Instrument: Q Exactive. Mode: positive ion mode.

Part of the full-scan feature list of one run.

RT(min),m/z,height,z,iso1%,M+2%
10.97,710.035,1.0e5,1,33,44
10.97,767.160,7.0e4,-,-,-
10.97,725.925,4.8e4,-,-,-
10.99,706.510,2.6e5,-,-,-
10.99,567.970,8.4e4,-,-,-
10.99,551.953,7.1e4,-,-,-
10.99,987.912,6.4e4,-,-,-
10.99,370.133,5.6e4,-,-,-
11.02,627.948,2.1e5,1,29,63
11.02,906.098,1.8e5,-,-,-
11.02,830.256,1.2e5,-,-,-
11.02,988.113,9.7e4,-,-,-
11.02,988.712,8.7e4,-,-,-
11.02,824.260,6.2e4,-,-,-
11.02,472.129,4.9e4,-,-,-
11.02,586.976,3.9e4,-,-,-
11.04,706.081,4.6e5,-,-,-
11.04,383.115,2.7e5,-,-,-
11.04,905.826,2.0e5,-,-,-
11.04,273.037,2.0e5,-,-,-
11.04,706.653,1.8e5,-,-,-
11.04,617.696,1.7e5,-,-,-
11.04,766.930,1.6e5,-,-,-
11.04,823.928,1.5e5,-,-,-
11.04,139.018,1.4e5,-,-,-
11.04,988.512,1.4e5,-,-,-
11.04,823.427,1.2e5,3,142,-
11.04,831.756,8.8e4,-,-,-
11.04,996.408,7.2e4,2,76,-
11.04,97.991,5.9e4,-,-,-
11.04,360.140,5.7e4,-,-,-
11.04,545.959,4.6e4,-,-,-
11.04,569.963,4.3e4,-,-,-
11.04,180.045,4.2e4,-,-,-
11.07,830.424,3.2e5,3,109,-
11.07,617.822,3.0e5,2,102,-
11.07,830.840,2.7e5,1,35,-
11.07,906.007,2.2e5,-,-,-
11.07,766.852,2.0e5,-,-,-
11.07,261.071,1.8e5,-,-,-
11.07,533.964,1.7e5,-,-,-
11.07,574.991,1.7e5,-,-,-
11.07,618.573,1.5e5,-,-,-
11.07,589.009,1.5e5,1,30,64
11.07,380.111,1.1e5,-,-,-
11.07,232.093,1.0e5,-,-,-
11.07,766.466,8.6e4,-,-,-
11.07,278.087,8.5e4,-,-,-
11.07,823.260,6.6e4,-,-,-
11.07,227.055,4.5e4,-,-,-
11.07,824.503,4.4e4,-,-,-
11.09,342.103,3.0e5,1,12,-
11.09,184.065,1.8e5,-,-,-
11.09,205.082,1.7e5,-,-,-
11.09,906.189,1.7e5,-,-,-
11.09,546.999,1.6e5,1,26,55
11.09,706.796,1.6e5,-,-,-
11.09,184.066,1.6e5,-,-,-
11.09,906.372,1.4e5,-,-,-
11.09,766.544,1.4e5,-,-,-
11.09,560.925,1.1e5,-,-,-
11.09,759.973,1.0e5,-,-,-
11.09,832.007,8.9e4,-,-,-
11.09,163.071,7.3e4,-,-,-
11.09,200.055,7.3e4,-,-,-
11.09,204.087,7.2e4,-,-,-
11.09,708.652,6.9e4,-,-,-
11.09,228.123,6.4e4,-,-,-
11.09,830.173,6.0e4,-,-,-
11.09,114.055,5.7e4,-,-,-
11.09,824.594,5.6e4,-,-,-
11.09,563.922,5.4e4,-,-,-
11.09,173.056,5.3e4,-,-,-
11.09,153.993,4.7e4,-,-,-
11.09,249.060,4.6e4,-,-,-
11.09,382.097,4.3e4,-,-,-
11.09,313.175,3.8e4,-,-,-
11.12,705.938,3.4e5,-,-,-
11.12,830.340,2.5e5,3,151,-
11.12,525.030,1.6e5,-,-,-
11.12,905.735,1.5e5,-,-,-
11.12,766.621,1.5e5,-,-,-
11.12,601.952,1.1e5,-,-,-
11.12,753.969,9.7e4,-,-,-
11.12,905.642,7.8e4,-,-,-
11.12,829.340,6.9e4,-,-,-
11.12,413.103,6.9e4,-,-,-
11.12,826.923,6.2e4,-,-,-
11.12,313.051,5.6e4,-,-,-
11.12,463.113,5.3e4,-,-,-
11.12,603.946,5.1e4,-,-,-
11.12,274.055,4.5e4,-,-,-
11.12,259.045,4.3e4,-,-,-
11.12,553.948,4.1e4,-,-,-
11.14,210.061,5.0e5,1,7,-
11.14,618.072,5.0e5,-,-,-
11.14,706.367,4.2e5,-,-,-
11.14,348.070,4.0e5,1,12,33
11.14,830.507,3.9e5,-,-,-
11.14,830.924,1.7e5,-,-,-
11.14,137.059,1.7e5,-,-,-
11.14,767.083,1.7e5,-,-,-
11.14,620.071,1.6e5,-,-,-
11.14,200.040,1.5e5,-,-,-
11.14,165.051,1.4e5,-,-,-
11.14,241.067,1.1e5,-,-,-
11.14,216.018,8.8e4,-,-,-
11.14,454.998,8.3e4,-,-,-
11.14,184.009,7.0e4,-,-,-
11.14,324.092,6.8e4,-,-,-
11.14,219.050,6.3e4,-,-,-
11.14,294.081,5.5e4,-,-,-
11.14,887.334,5.2e4,-,-,-
11.14,755.964,4.9e4,-,-,-
11.14,562.919,4.9e4,-,-,-
11.14,276.071,4.6e4,-,-,-
11.14,291.082,4.1e4,-,-,-
11.17,207.061,5.1e5,-,-,-
11.17,288.071,4.0e5,1,14,-
11.17,905.916,2.6e5,-,-,-
11.17,192.050,2.2e5,-,-,-
11.17,233.077,1.4e5,-,-,-
11.17,906.279,1.4e5,-,-,-
11.17,208.045,1.3e5,-,-,-
11.17,708.510,1.3e5,-,-,-
11.17,172.116,1.1e5,-,-,-
11.17,618.697,9.0e4,-,-,-
11.17,988.312,9.0e4,-,-,-
11.17,144.029,7.3e4,-,-,-
11.17,426.090,6.3e4,-,-,-
11.17,996.508,5.6e4,-,-,-
11.17,410.122,5.5e4,-,-,-
11.17,349.087,4.9e4,-,-,-
11.17,124.024,4.5e4,-,-,-
11.17,213.094,4.5e4,-,-,-
11.17,788.614,4.3e4,-,-,-
11.17,329.029,3.9e4,-,-,-
11.19,422.035,3.7e5,-,-,-
11.19,766.698,2.3e5,-,-,-
11.19,97.029,1.2e5,-,-,-
11.19,619.946,1.1e5,-,-,-
11.19,870.307,9.1e4,1,43,-
11.19,619.820,8.9e4,2,92,-
11.19,527.024,7.9e4,-,-,-
11.19,97.027,7.7e4,-,-,-
11.19,567.062,6.3e4,-,-,-
11.19,761.970,6.3e4,-,-,-
11.19,913.001,6.2e4,-,-,-
11.19,257.044,6.2e4,-,-,-
11.19,439.020,5.8e4,-,-,-
11.19,916.913,4.5e4,-,-,-
11.19,332.061,4.3e4,-,-,-
11.21,333.045,2.5e5,-,-,-
11.21,351.103,6.1e4,-,-,-
11.24,334.076,4.0e5,1,13,-
11.24,340.088,2.9e5,1,10,-
11.24,190.035,1.8e5,-,-,-
11.24,225.072,1.7e5,-,-,-
11.24,484.129,1.5e5,-,-,-
11.24,191.019,1.1e5,-,-,-
11.24,305.050,1.0e5,-,-,-
11.24,589.044,8.9e4,-,-,-
11.24,892.288,8.9e4,-,-,-
11.24,568.059,7.4e4,-,-,-
11.24,206.066,6.9e4,-,-,-
11.24,336.056,5.4e4,-,-,-
11.24,323.060,4.6e4,-,-,-
11.24,322.077,4.5e4,-,-,-
11.26,191.066,3.8e5,-,-,-
11.26,239.139,2.7e5,1,19,-
11.26,369.100,2.4e5,-,-,-
11.26,174.040,2.2e5,-,-,-
11.26,261.060,1.6e5,-,-,-
11.26,590.041,1.2e5,-,-,-
11.26,767.006,1.2e5,-,-,-
11.26,296.097,9.9e4,-,-,-
11.26,708.365,9.3e4,-,-,-
11.26,279.071,8.6e4,-,-,-
11.26,231.061,8.3e4,-,-,-
11.26,281.099,8.2e4,-,-,-
11.26,481.123,7.2e4,-,-,-
11.26,356.058,6.2e4,-,-,-
11.26,176.038,5.6e4,-,-,-
11.26,146.045,4.0e4,-,-,-
11.26,760.976,3.9e4,-,-,-
11.26,264.071,3.9e4,-,-,-
11.26,912.004,3.8e4,-,-,-
11.29,830.590,3.8e5,-,-,-
11.29,366.096,1.9e5,-,-,-
11.29,620.197,1.2e5,-,-,-
11.29,832.090,8.3e4,-,-,-
11.29,708.223,8.3e4,-,-,-
11.29,345.042,8.0e4,-,-,-
11.29,476.033,6.8e4,-,-,-
11.29,458.022,5.8e4,-,-,-
11.29,367.056,4.8e4,-,-,-
11.29,277.199,3.9e4,-,-,-
11.31,303.047,2.2e5,-,-,-
11.31,766.775,1.8e5,-,-,-
11.31,712.149,1.2e5,-,-,-
11.31,351.066,9.9e4,-,-,-
11.31,831.921,9.3e4,-,-,-
11.31,708.795,7.3e4,-,-,-
11.31,301.052,6.7e4,-,-,-
11.34,232.014,1.8e5,1,27,-
11.34,292.118,1.3e5,-,-,-
11.34,364.065,8.5e4,-,-,-
11.34,334.089,7.0e4,-,-,-
11.34,261.037,6.3e4,-,-,-
11.34,381.082,5.0e4,-,-,-
11.34,538.083,4.6e4,-,-,-
11.34,283.093,4.2e4,-,-,-
11.34,515.111,3.9e4,-,-,-
11.34,301.066,3.8e4,-,-,-
11.36,441.066,2.1e5,-,-,-
11.36,382.078,1.8e5,-,-,-
11.36,530.133,6.4e4,-,-,-
11.36,289.114,5.9e4,-,-,-
11.36,767.160,5.9e4,-,-,-
11.36,268.082,5.3e4,-,-,-
11.36,512.122,4.9e4,-,-,-
11.36,343.039,4.2e4,-,-,-
11.39,159.040,3.8e5,-,-,-
11.39,744.081,1.9e5,1,28,-
11.39,243.026,6.9e4,-,-,-
11.39,355.087,6.4e4,-,-,-
11.39,212.087,4.7e4,-,-,-
11.39,254.087,4.2e4,-,-,-
11.41,319.113,5.1e5,1,16,-
11.41,88.039,3.2e5,-,-,-
11.41,621.317,2.8e5,-,-,-
11.41,529.987,2.3e5,-,-,-
11.41,710.790,1.8e5,-,-,-
11.41,116.034,1.5e5,-,-,-
11.41,74.023,1.1e5,-,-,-
11.41,354.090,9.6e4,-,-,-
11.41,710.934,9.6e4,-,-,-
11.41,621.942,7.9e4,-,-,-
11.41,172.061,7.7e4,-,-,-
11.41,132.042,6.6e4,-,-,-
11.41,78.881,5.3e4,-,-,-
11.41,163.075,5.0e4,-,-,-
11.41,157.061,4.5e4,-,-,-
11.44,434.105,2.5e5,-,-,-
11.44,431.102,2.1e5,-,-,-
11.44,203.150,1.8e5,-,-,-
11.44,266.088,1.1e5,-,-,-
11.44,216.003,9.0e4,-,-,-
11.44,449.077,7.0e4,-,-,-
11.44,215.006,6.5e4,-,-,-
11.44,274.274,4.6e4,-,-,-
11.46,375.114,5.0e5,1,14,18
11.46,484.276,2.1e5,1,25,-
11.46,362.119,2.0e5,-,-,-
11.46,489.085,1.3e5,-,-,-
11.46,156.027,7.5e4,-,-,-
11.46,483.015,5.1e4,-,-,-
11.46,142.086,4.5e4,-,-,-
11.49,710.505,4.9e5,-,-,-
11.49,621.192,2.4e5,-,-,-
11.49,360.113,1.0e5,-,-,-
11.49,290.145,9.3e4,-,-,-
11.49,685.178,4.6e4,-,-,-
11.49,262.139,4.0e4,-,-,-
11.51,287.087,2.2e5,-,-,-
11.51,205.082,1.3e5,-,-,-
11.51,622.068,6.8e4,-,-,-
11.51,269.076,5.7e4,-,-,-
11.51,241.082,4.9e4,-,-,-
11.51,906.372,3.8e4,-,-,-
11.54,631.169,4.2e5,1,26,-
11.54,709.647,4.0e5,-,-,-
11.54,993.906,2.4e5,-,-,-
11.54,365.069,1.1e5,-,-,-
11.54,158.045,1.0e5,-,-,-
11.54,621.067,9.5e4,-,-,-
11.54,424.155,7.7e4,-,-,-
11.54,469.000,7.2e4,-,-,-
11.54,404.024,6.1e4,-,-,-
11.54,187.000,5.2e4,-,-,-
11.54,307.065,4.9e4,-,-,-
11.54,475.203,4.6e4,-,-,-
11.54,538.166,3.9e4,-,-,-
11.56,363.150,4.3e5,1,11,-
11.56,350.155,3.9e5,1,11,-
11.56,828.755,3.1e5,-,-,-
11.56,621.568,2.6e5,-,-,-
11.56,621.693,2.1e5,-,-,-
11.56,994.106,1.8e5,-,-,-
11.56,249.071,1.1e5,-,-,-
11.56,993.106,8.7e4,-,-,-
11.56,408.160,7.9e4,-,-,-
11.56,406.019,6.6e4,-,-,-
11.56,355.027,5.5e4,-,-,-
11.56,78.896,5.5e4,-,-,-
11.56,78.912,4.9e4,-,-,-
11.56,78.865,4.1e4,-,-,-
11.56,907.461,3.9e4,-,-,-
11.59,993.705,3.1e5,1,15,-
11.59,993.305,2.2e5,1,58,-
11.59,452.150,1.1e5,-,-,-
11.59,405.022,5.4e4,-,-,-
11.59,208.982,4.1e4,-,-,-
11.61,710.648,3.0e5,-,-,-
11.61,827.754,2.2e5,-,-,-
11.61,830.423,2.0e5,-,-,-
11.61,829.089,1.2e5,-,-,-
11.61,621.817,1.1e5,-,-,-
11.61,408.106,7.4e4,-,-,-
11.61,196.982,5.9e4,-,-,-
11.61,767.081,5.1e4,-,-,-
11.61,831.588,3.8e4,-,-,-
11.64,447.018,3.9e5,1,16,-
11.64,621.442,3.1e5,-,-,-
11.64,993.505,3.0e5,1,31,-
11.64,712.361,2.7e5,-,-,-
11.64,263.087,1.3e5,-,-,-
11.64,446.022,1.1e5,-,-,-
11.64,996.506,6.9e4,-,-,-
11.64,996.705,6.5e4,-,-,-
11.64,78.881,5.6e4,-,-,-
11.64,177.087,4.2e4,-,-,-
11.64,206.055,3.8e4,-,-,-
11.66,462.992,1.9e5,1,16,-
11.66,712.647,1.4e5,-,-,-
11.66,268.967,6.2e4,-,-,-
11.66,461.996,5.3e4,-,-,-
11.66,388.087,4.5e4,-,-,-
11.66,160.097,3.9e4,-,-,-
11.69,410.073,5.9e4,-,-,-
11.69,295.050,5.7e4,-,-,-
11.69,408.006,4.3e4,-,-,-
11.69,230.027,4.3e4,-,-,-
11.69,767.006,3.9e4,-,-,-
11.71,338.071,2.3e5,1,11,-
11.71,232.043,6.0e4,-,-,-
11.74,181.008,4.0e5,-,-,-
11.74,252.993,3.7e5,1,8,-
11.74,746.097,1.6e5,1,31,-
11.74,330.029,1.5e5,-,-,-
11.74,482.997,1.2e5,-,-,-
11.74,623.441,1.1e5,-,-,-
11.74,645.130,8.1e4,1,29,-
11.74,623.191,6.7e4,-,-,-
11.74,334.984,4.7e4,-,-,-
11.74,994.905,4.1e4,-,-,-
11.74,768.079,4.0e4,-,-,-
11.76,290.098,4.5e5,1,11,-
11.76,343.084,1.4e5,-,-,-
11.76,311.112,1.3e5,-,-,-
11.76,351.066,8.0e4,-,-,-
11.76,308.108,6.0e4,-,-,-
11.76,215.066,4.9e4,-,-,-
11.76,313.064,4.6e4,-,-,-
11.76,164.059,4.3e4,-,-,-
11.76,211.038,3.9e4,-,-,-
11.79,362.062,1.9e5,1,17,-
11.79,322.069,5.3e4,-,-,-
11.79,551.169,3.9e4,-,-,-
11.82,234.077,1.8e5,-,-,-
11.82,250.051,5.3e4,-,-,-
11.84,238.038,1.1e5,-,-,-
11.84,623.317,8.1e4,-,-,-
11.84,469.991,3.8e4,-,-,-
11.87,831.255,9.2e4,-,-,-
11.87,831.421,6.4e4,-,-,-
11.89,831.088,1.1e5,-,-,-
11.89,190.050,5.3e4,-,-,-
11.92,623.567,7.1e4,-,-,-
11.92,711.932,7.1e4,-,-,-
11.94,712.218,2.6e5,-,-,-
11.94,657.123,1.3e5,1,24,-
11.94,613.199,9.8e4,-,-,-
11.94,244.190,9.4e4,-,-,-
11.94,823.759,5.3e4,-,-,-
11.94,993.403,4.9e4,-,-,-
11.94,831.587,4.0e4,-,-,-
11.97,669.078,3.6e5,1,26,49
11.97,146.165,3.1e5,1,6,-
11.97,270.148,2.6e5,-,-,-
11.97,712.504,2.2e5,-,-,-
11.97,231.043,1.6e5,-,-,-
11.97,484.116,1.6e5,-,-,-
11.97,618.162,1.2e5,-,-,-
11.97,651.113,1.2e5,1,31,30
11.97,712.790,9.4e4,-,-,-
11.97,310.086,8.1e4,-,-,-
11.97,164.103,7.8e4,-,-,-
11.97,185.038,6.9e4,-,-,-
11.97,129.139,6.6e4,-,-,-
11.97,324.085,6.3e4,-,-,-
11.97,712.933,6.2e4,-,-,-
11.97,308.081,6.0e4,-,-,-
11.97,70.570,5.8e4,-,-,-
11.97,163.133,5.6e4,-,-,-
11.97,623.692,4.6e4,-,-,-
11.97,593.080,4.5e4,-,-,-
11.97,193.143,4.4e4,-,-,-
11.97,284.098,4.4e4,-,-,-
11.97,691.134,3.9e4,-,-,-
